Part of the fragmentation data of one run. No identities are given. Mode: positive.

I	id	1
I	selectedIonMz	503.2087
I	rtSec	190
70.013 3, 72.028 3, 86.049 3, 110.028 4, 116.030 4, 120.041 11, 130.027 10, 148.026 4
156.047 5, 159.059 4, 170.028 3, 183.061 22, 184.046 67, 185.049 11, 188.044 10, 199.080 5
201.096 3, 209.031 3, 211.061 3, 229.073 100, 230.076 15, 231.086 4, 235.086 3, 247.107 3
255.131 3, 257.071 6, 283.127 3, 328.150 3

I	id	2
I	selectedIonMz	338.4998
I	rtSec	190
70.013 20, 83.013 8, 83.995 10, 84.032 20, 110.029 100, 120.040 29, 129.063 33, 130.048 28
139.086 9, 144.068 11, 147.077 34, 155.057 9, 181.103 7, 182.084 6, 184.079 7, 203.091 11
211.080 10, 217.108 12, 226.104 11, 226.131 7, 244.144 62, 245.109 7, 248.128 15, 249.114 7
266.141 21, 274.138 6, 296.142 12, 313.178 8

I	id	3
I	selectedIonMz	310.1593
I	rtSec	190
80.996 10, 107.019 13, 120.015 9, 120.040 8, 129.990 28, 130.022 7, 137.073 17, 147.055 18
148.052 9, 149.072 25, 151.015 8, 164.084 15, 165.068 10, 166.030 22, 183.080 16, 193.069 8
210.097 8, 212.056 30, 213.062 7, 218.142 7, 224.057 78, 225.059 8, 264.150 52, 265.152 11
277.078 12, 292.102 100, 293.110 13, 310.160 45

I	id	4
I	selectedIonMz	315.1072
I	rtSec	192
84.032 8, 86.048 8, 98.931 11, 104.991 52, 110.029 10, 110.055 3, 120.039 7, 129.064 11
130.024 3, 132.006 3, 141.069 4, 149.025 100, 150.029 7, 156.042 4, 159.058 3, 160.978 3
176.955 6, 186.065 4, 188.037 3, 194.971 6, 240.048 3, 270.175 4, 294.156 3

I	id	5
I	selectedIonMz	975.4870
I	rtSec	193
134.033 16, 183.117 8, 206.065 14, 211.117 17, 229.130 11, 247.133 15, 275.131 21, 326.193 34
346.173 6, 374.170 8, 439.286 10, 482.180 12, 485.282 15, 503.221 11, 509.193 50, 510.192 16
600.350 29, 601.358 11, 622.286 26, 623.282 12, 624.286 7, 650.281 100, 651.280 31, 652.276 9
699.392 7, 860.417 55, 861.424 16, 975.487 77

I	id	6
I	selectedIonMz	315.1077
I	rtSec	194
84.034 4, 86.048 5, 98.931 9, 104.989 43, 105.991 4, 110.028 10, 113.021 4, 116.947 4
119.044 4, 129.066 6, 134.962 5, 149.025 100, 150.029 12, 156.044 4, 156.983 4, 175.065 4
212.987 5, 271.117 5, 292.966 4

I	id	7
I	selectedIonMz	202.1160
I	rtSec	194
71.901 6, 86.050 8, 98.930 100, 116.945 68, 117.945 3, 134.959 44, 138.951 4, 150.926 3
152.972 15, 160.969 4

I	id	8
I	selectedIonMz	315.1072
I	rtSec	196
98.931 4, 104.990 44, 110.030 6, 113.020 6, 116.944 4, 129.063 4, 134.962 4, 149.025 100
150.027 15, 152.973 3, 186.059 4, 208.067 5, 212.982 4, 253.073 8, 274.946 4, 292.967 5

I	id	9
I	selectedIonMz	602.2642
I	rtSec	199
70.013 15, 86.048 3, 116.030 22, 120.040 5, 167.050 15, 168.053 1, 215.059 6, 217.108 100
218.111 14, 227.153 1, 243.057 7, 245.108 38, 246.109 5, 247.116 1, 257.074 8, 263.120 10
264.117 2, 298.195 1, 312.121 3, 340.120 36, 341.120 6, 342.117 3, 360.179 18, 361.183 6
459.202 9, 460.205 3, 487.196 4, 602.263 1

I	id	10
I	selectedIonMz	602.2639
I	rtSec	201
70.013 12, 71.017 2, 86.048 2, 116.029 19, 117.032 2, 120.040 4, 129.064 1, 167.049 16
215.060 5, 216.065 2, 217.108 100, 218.111 17, 243.057 11, 245.107 36, 246.111 5, 257.075 8
258.084 1, 263.118 14, 264.123 2, 312.119 2, 340.119 41, 341.122 6, 360.179 18, 361.183 4
459.200 7, 460.201 2, 487.198 3, 488.200 1

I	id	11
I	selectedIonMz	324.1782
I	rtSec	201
95.014 7, 107.018 21, 120.014 22, 122.031 12, 133.002 10, 137.071 25, 147.054 8, 149.073 35
151.016 10, 161.074 19, 163.088 13, 164.088 14, 165.070 21, 166.028 41, 178.103 17, 179.088 16
183.084 24, 193.071 22, 197.104 8, 207.089 11, 211.079 9, 224.112 10, 232.157 12, 233.146 8
261.130 7, 278.168 76, 279.173 9, 324.178 100

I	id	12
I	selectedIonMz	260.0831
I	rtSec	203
98.930 51, 110.029 4, 116.945 28, 130.026 6, 134.960 19, 145.039 7, 146.025 15, 147.022 9
148.024 4, 152.973 8, 155.022 4, 156.010 5, 160.957 3, 173.040 100, 174.044 10, 176.041 4
176.977 4, 187.057 3, 197.041 15, 199.047 10, 201.001 8, 201.039 24, 214.072 55, 215.077 7
227.046 11, 242.070 50, 243.073 7, 260.083 6

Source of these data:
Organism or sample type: Photobacterium galatheae
Mass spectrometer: impact HD
Preparation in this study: Culture extracts by C18 SPE, resuspended in 80% methanol with amitriptyline standard; UltiMate 3000 UPLC, Kinetex C18 column (50x2.1 mm), Maxis Q-TOF, ESI positive, 5-100% acetonitrile gradient.
Medium: DSMZ medium 535
Setting: growth temperature 28 C
Extract: water
Strain: DSM 100496
Title: Untargeted LC-MS/MS bacterial exometabolome
Tags: Natural products
